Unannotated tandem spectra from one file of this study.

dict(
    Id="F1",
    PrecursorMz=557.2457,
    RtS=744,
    peak_mz=np.array([85.028,92.049,278.135,397.172,453.198,479.214,557.246]),
    rel=np.array([16,2,90,60,13,2,100])
)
